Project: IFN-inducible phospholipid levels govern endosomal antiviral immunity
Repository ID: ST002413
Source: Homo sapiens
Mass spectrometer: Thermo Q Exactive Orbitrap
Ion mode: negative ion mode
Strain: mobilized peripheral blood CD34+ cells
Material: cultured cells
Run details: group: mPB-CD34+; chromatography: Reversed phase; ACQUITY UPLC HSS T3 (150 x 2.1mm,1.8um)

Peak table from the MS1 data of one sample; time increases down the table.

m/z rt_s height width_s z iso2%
203.905 297 4.2e3 24 - -
228.161 297 3.8e3 4 - -
194.989 297 3.8e3 4 - -
296.901 298 4.0e3 20 - -
339.328 298 3.9e3 7 - -
379.194 298 3.9e3 2 - -
242.185 298 3.8e3 10 - -
365.142 299 1.0e4 10 - -
385.966 299 5.1e3 41 - -
166.098 299 4.7e3 56 - -
163.040 299 3.8e3 17 - -
299.150 299 4.1e4 28 1 -
160.892 299 1.7e4 5 - -
1165.992 299 3.9e3 13 - -
195.114 300 4.5e3 9 - -
238.949 300 4.4e3 28 - -
211.098 300 4.2e3 9 - -
382.132 300 2.1e4 21 - -
277.185 300 9.4e3 29 - -
268.237 300 4.3e3 8 - -
249.079 300 4.0e3 3 - -
256.847 300 3.9e3 21 - -
160.892 301 1.6e4 2 - -
299.082 301 4.5e3 9 - -
562.959 302 7.8e3 3 - -
355.113 302 4.4e3 15 - -
150.067 302 2.3e4 5 - -
255.223 302 4.7e3 7 - -
225.125 302 4.6e3 22 - -
452.956 302 4.6e3 30 - -
847.630 302 4.4e3 4 - -
191.094 302 4.1e3 25 - -
212.104 302 3.8e3 9 - -
222.125 302 3.7e3 4 - -
194.082 302 1.4e4 5 - -
297.140 302 5.4e3 6 - -
1465.971 302 4.3e3 3 - -
236.105 302 3.9e3 9 - -
160.892 303 1.7e4 3 - -
321.175 303 1.2e4 6 - -
351.219 303 4.9e3 5 - -
299.007 303 4.2e3 50 - -
217.076 303 3.8e3 14 - -
297.172 304 6.8e3 7 - -
216.125 304 5.6e3 40 - -
445.202 304 2.8e4 3 1 -
431.185 304 2.0e4 3 - -
448.176 304 1.2e4 4 - -
421.157 304 9.1e3 3 - -
152.071 304 4.0e3 18 - -
398.984 305 5.6e3 12 - -
221.155 305 5.1e3 6 - -
170.118 305 3.9e3 15 - -
229.930 305 3.8e3 15 - -
255.247 305 5.8e3 7 - -
467.969 306 4.7e3 10 - -
202.099 306 4.6e3 9 - -
223.020 306 4.2e3 16 - -
165.019 306 4.0e3 5 - -
283.257 307 4.2e3 5 - -
202.940 307 4.2e3 16 - -
213.016 307 4.1e3 14 - -
253.146 308 4.5e3 22 - -
212.104 308 4.3e3 12 - -
317.978 309 5.9e3 23 - -
325.151 309 4.4e3 13 - -
150.067 309 2.0e4 10 - -
836.547 309 3.8e3 3 - -
249.150 310 4.6e3 27 - -
461.154 310 4.6e3 9 - -
309.281 311 5.1e3 5 - -
805.618 311 4.5e3 7 - -
280.238 311 4.1e3 19 - -
397.875 311 3.8e3 8 - -
232.966 311 4.0e3 36 - -
791.604 311 3.8e3 9 - -
453.953 312 5.0e3 28 - -
1380.996 312 4.6e3 3 - -
448.176 313 4.4e3 4 - -
1281.003 313 4.4e3 18 - -
297.208 314 5.6e3 11 - -
195.114 314 4.1e3 42 - -
215.129 314 5.3e3 42 - -
385.173 314 4.5e3 12 - -
284.196 314 3.9e3 10 - -
211.930 315 5.4e3 72 - -
1465.972 315 4.4e3 13 - -
207.114 316 4.1e3 11 - -
150.067 317 2.1e4 7 - -
205.110 317 5.6e3 61 - -
293.214 317 4.4e3 33 - -
466.971 317 4.3e3 6 - -
202.099 317 4.2e3 9 - -
170.118 317 4.0e3 17 - -
275.170 318 1.2e4 6 - -
217.110 318 4.6e3 28 - -
437.269 318 4.2e3 25 - -
667.283 319 5.3e3 6 - -
448.139 319 4.5e3 7 - -
291.009 319 4.5e3 26 - -
237.974 320 5.1e3 6 - -
461.155 320 4.2e3 5 - -
296.901 320 3.8e3 32 - -
188.083 320 4.1e3 10 - -
501.136 321 9.1e3 11 1 -
203.094 321 4.2e3 17 - -
394.153 322 6.6e3 4 - -
266.863 322 5.1e3 20 - -
804.579 322 3.8e3 3 - -
178.948 322 3.8e3 26 - -
171.958 323 6.5e3 76 - -
1165.992 323 4.0e3 7 - -
184.859 323 3.8e3 18 - -
323.170 323 3.6e4 30 1 -
211.063 323 5.6e3 20 - -
209.005 323 3.9e3 6 - -
150.067 324 2.2e4 5 - -
255.161 324 4.5e3 35 - -
208.940 324 4.5e3 68 - -
163.040 324 3.8e3 13 - -
805.618 324 4.5e3 13 - -
331.001 324 4.3e3 6 - -
184.098 324 4.2e3 33 - -
834.626 324 3.9e3 5 - -
205.963 325 4.1e3 40 - -
194.883 326 5.9e3 59 - -
239.060 326 4.0e3 9 - -
327.256 326 4.4e3 9 - -
249.079 326 3.8e3 10 - -
256.847 326 3.8e3 8 - -
150.067 327 1.9e4 5 - -
204.114 327 6.9e3 27 - -
409.147 327 6.8e3 19 - -
216.880 327 5.1e3 8 - -
194.094 327 4.2e3 10 - -
217.110 327 4.2e3 5 - -
283.249 327 3.9e3 19 - -
202.099 327 3.8e3 6 - -
475.177 328 8.9e3 19 - -
309.281 328 4.6e3 13 - -
301.240 328 4.1e3 11 - -
473.117 329 5.6e3 14 - -
243.825 329 5.5e3 11 - -
339.328 329 3.9e3 19 - -
165.103 329 3.8e3 25 - -
255.248 330 7.3e3 28 - -
461.160 330 7.8e3 15 - -
211.098 330 5.2e3 8 - -
265.218 330 4.2e3 22 - -
245.896 330 4.1e3 28 - -
253.145 330 3.9e3 10 - -
192.883 330 3.7e3 17 - -
255.223 331 5.2e3 18 - -
395.153 331 4.2e3 11 - -
212.006 331 3.9e3 5 - -
232.062 331 3.8e3 5 - -
311.151 331 2.8e4 18 - -
311.155 331 2.4e4 16 - -
183.012 331 2.0e4 18 - -
645.329 331 9.0e3 11 - -
311.140 331 6.1e3 18 - -
570.135 331 5.5e3 18 - -
412.122 331 5.2e3 9 - -
619.292 332 2.0e4 4 1 -
487.132 332 8.0e3 19 - -
474.115 332 8.0e3 10 - -
239.166 332 7.8e3 21 - -
623.347 332 5.6e3 11 - -
285.245 332 4.9e3 23 - -
214.153 332 4.7e3 43 - -
311.741 332 4.4e3 4 - -
223.171 332 4.0e3 11 - -
186.122 332 3.9e3 26 - -
150.067 332 3.1e4 3 - -
380.161 332 8.0e3 17 - -
469.159 332 7.4e3 13 - -
569.136 332 6.3e3 16 - -
203.094 332 6.1e3 17 - -
244.898 332 4.8e3 22 - -
812.547 332 4.7e3 13 - -
556.118 332 4.3e3 11 - -
369.128 333 1.5e4 16 - -
257.213 333 6.7e3 40 - -
167.107 333 5.1e3 97 - -
192.856 333 4.9e3 22 - -
217.879 333 4.7e3 26 - -
321.211 333 4.6e3 8 - -
203.905 333 3.8e3 19 - -
162.035 334 2.2e4 18 - -
411.095 334 2.1e4 17 1 -
451.088 334 1.5e4 15 - -
488.131 334 8.5e3 16 - -
198.865 334 5.1e3 16 - -
160.912 334 4.5e3 18 - -
1465.971 334 4.2e3 6 - -
194.082 334 2.0e4 5 - -
393.210 334 1.1e4 16 - -
394.177 334 1.0e4 15 - -
246.825 334 4.8e3 31 - -
505.377 334 4.8e3 25 - -
195.103 334 4.2e3 43 - -
478.151 334 4.1e3 11 - -
509.150 335 6.8e3 12 - -
431.129 335 6.4e3 16 - -
284.196 335 4.9e3 22 - -
370.132 335 4.3e3 5 - -
211.063 335 4.3e3 29 - -
297.208 335 4.1e3 2 - -
209.155 335 4.0e3 24 - -
849.643 335 3.9e3 4 - -
271.193 335 3.8e3 5 - -
379.158 335 3.5e4 20 - -
150.067 335 2.2e4 6 - -
160.892 335 2.2e4 33 - -
441.151 335 1.8e4 3 1 -
291.201 335 7.2e3 17 - -
371.126 335 6.1e3 16 - -
183.077 335 5.9e3 22 - -
1281.002 335 5.3e3 16 - -
168.836 335 5.2e3 16 - -
455.144 335 4.2e3 5 - -
162.067 336 5.0e3 36 - -
225.125 336 4.4e3 10 - -
280.961 336 4.1e3 6 - -
158.893 337 1.2e4 168 - -
200.904 337 4.4e3 3 - -
452.955 337 4.3e3 28 - -
192.114 338 6.6e3 18 - -
253.146 338 5.1e3 34 - -
293.180 338 4.8e3 9 - -
223.020 338 4.5e3 22 - -
169.062 338 4.0e3 10 - -
816.615 339 4.9e3 17 - -
160.892 339 1.7e4 10 - -
194.989 339 4.0e3 17 - -
452.090 339 3.9e3 11 - -
266.863 340 4.8e3 25 - -
234.983 340 3.8e3 9 - -
150.067 341 1.8e4 14 - -
713.185 341 5.9e3 6 - -
293.214 341 3.9e3 15 - -
208.950 342 4.2e3 15 - -
283.257 342 3.8e3 6 - -
849.646 342 4.0e3 6 - -
209.130 343 4.5e3 6 - -
331.001 343 3.9e3 11 - -
1165.991 343 3.9e3 6 - -
313.080 343 3.9e4 4 1 13
619.292 343 2.4e4 3 1 -
205.963 343 4.8e3 21 - -
216.125 343 3.9e3 9 - -
297.048 344 1.3e4 4 - -
152.035 344 5.2e3 76 - -
192.959 344 3.9e3 8 - -
466.971 344 4.1e3 22 - -
421.933 344 4.0e3 14 - -
202.940 344 4.0e3 11 - -
280.237 345 4.1e3 20 - -
398.983 346 4.1e3 5 - -
246.982 347 5.1e3 35 - -
283.249 347 4.0e3 6 - -
424.176 347 4.5e3 2 - -
408.181 347 4.5e3 3 - -
228.169 347 4.4e3 3 - -
296.261 347 3.9e3 4 - -
403.130 348 4.3e3 4 - -
206.094 348 3.9e3 9 - -
217.076 348 4.4e3 6 - -
810.532 348 4.0e3 5 - -
171.027 348 3.8e3 23 - -
285.245 349 4.0e3 9 - -
222.879 350 4.1e3 6 - -
393.286 350 4.3e3 14 - -
244.898 350 3.8e3 5 - -
198.905 350 3.8e3 6 - -
453.954 351 5.1e3 17 - -
301.240 351 4.4e3 22 - -
325.313 352 4.4e3 18 - -
209.005 352 4.4e3 20 - -
305.024 352 4.3e3 10 - -
283.257 352 4.2e3 8 - -
186.122 352 4.1e3 5 - -
485.281 353 1.9e4 5 1 -
190.888 353 5.1e3 21 - -
179.082 353 3.9e3 7 - -
243.161 353 3.8e3 15 - -
150.067 354 1.7e4 4 - -
385.966 354 5.2e3 25 - -
313.240 354 4.6e3 23 - -
529.307 355 1.5e4 4 - -
384.145 355 5.1e3 6 - -
368.149 355 7.0e3 3 - -
268.237 355 4.5e3 10 - -
1165.991 355 3.9e3 8 - -
296.261 355 3.8e3 5 - -
617.360 356 5.2e3 4 - -
335.191 357 1.2e4 5 - -
573.334 357 9.8e3 4 - -
463.330 357 3.8e3 12 - -
323.191 358 2.3e4 4 - -
367.360 358 4.5e3 6 - -
208.825 358 4.2e3 11 - -
211.850 358 4.0e3 15 - -
337.186 359 3.3e4 31 - -
469.268 359 4.5e3 28 - -
512.301 359 4.4e3 3 - -
526.317 359 5.9e3 3 - -
787.535 359 5.7e3 25 - -
299.161 359 4.9e3 9 - -
378.158 360 1.1e4 4 - -
234.983 360 4.1e3 10 - -
195.139 361 5.1e3 21 - -
202.099 361 4.3e3 15 - -
237.187 361 4.1e3 34 - -
185.911 361 4.1e3 32 - -
152.071 361 3.9e3 8 - -
295.229 361 1.6e4 36 - -
338.189 361 7.0e3 23 - -
228.169 361 4.5e3 24 - -
179.082 361 4.5e3 8 - -
195.114 361 4.4e3 19 - -
221.082 361 4.1e3 6 - -
271.086 361 3.7e3 5 - -
197.118 362 1.2e4 562 - -
247.171 362 5.7e3 5 - -
166.098 362 5.6e3 11 - -
198.905 362 5.0e3 17 - -
238.949 362 4.4e3 38 - -
216.124 362 4.3e3 12 - -
182.082 362 4.2e3 6 - -
819.598 362 3.9e3 17 - -
409.168 363 6.5e3 11 - -
213.114 363 6.0e3 68 - -
186.122 363 4.5e3 3 - -
700.532 363 3.9e3 24 - -
502.147 364 8.4e3 16 - -
241.120 364 4.9e3 41 - -
437.199 364 4.5e3 9 - -
265.182 364 4.1e3 8 - -
188.083 364 3.8e3 10 - -
429.335 365 1.9e4 6 - -
492.167 365 6.9e3 12 - -
220.914 365 6.4e3 180 - -
204.114 365 5.6e3 23 - -
246.825 365 5.5e3 20 - -
202.940 365 4.2e3 12 - -
200.137 365 4.1e3 7 - -
498.265 365 1.5e4 4 - -
415.319 365 1.1e4 6 - -
258.902 365 1.0e4 65 - -
501.148 365 8.8e3 11 - -
385.141 365 6.7e3 13 - -
469.159 365 6.7e3 10 - -
584.151 365 6.6e3 10 - -
217.110 365 5.6e3 22 - -
495.141 365 5.6e3 9 - -
342.130 365 4.9e3 32 - -
162.913 365 4.5e3 5 - -
325.120 365 4.2e3 10 - -
183.012 366 2.4e4 15 - -
383.145 366 1.9e4 13 - -
673.360 366 1.5e4 9 - -
475.177 366 1.1e4 17 - -
242.874 366 1.0e4 31 - -
483.175 366 9.1e3 9 - -
393.251 366 7.8e3 3 - -
659.345 366 4.2e3 9 - -
425.111 367 2.5e4 13 1 -
465.104 367 1.6e4 14 1 -
407.267 367 1.5e4 4 - -
255.089 367 6.2e3 7 - -
570.134 367 5.7e3 13 - -
211.850 367 5.5e3 21 - -
409.147 367 5.3e3 12 - -
489.229 367 5.2e3 13 - -
445.145 367 4.9e3 6 - -
170.082 367 4.8e3 31 - -
426.138 367 4.6e3 12 - -
202.903 367 4.6e3 14 - -
163.840 367 4.3e3 12 - -
403.129 367 3.8e3 11 - -
271.229 367 3.4e4 20 - -
407.225 367 1.4e4 11 - -
489.192 367 1.3e4 11 - -
583.152 367 1.0e4 7 - -
651.378 367 7.9e3 10 - -
465.147 367 6.1e3 9 - -
503.148 367 6.0e3 15 - -
283.139 367 5.6e3 14 - -
198.865 367 5.5e3 17 - -
192.114 367 5.4e3 47 - -
181.087 367 5.4e3 67 - -
709.431 367 5.0e3 5 - -
255.161 367 4.9e3 56 - -
450.156 367 4.8e3 8 - -
437.109 367 4.5e3 8 - -
551.163 367 4.1e3 5 - -
315.895 368 8.6e3 17 - -
423.163 368 8.4e3 12 - -
487.132 368 8.3e3 12 - -
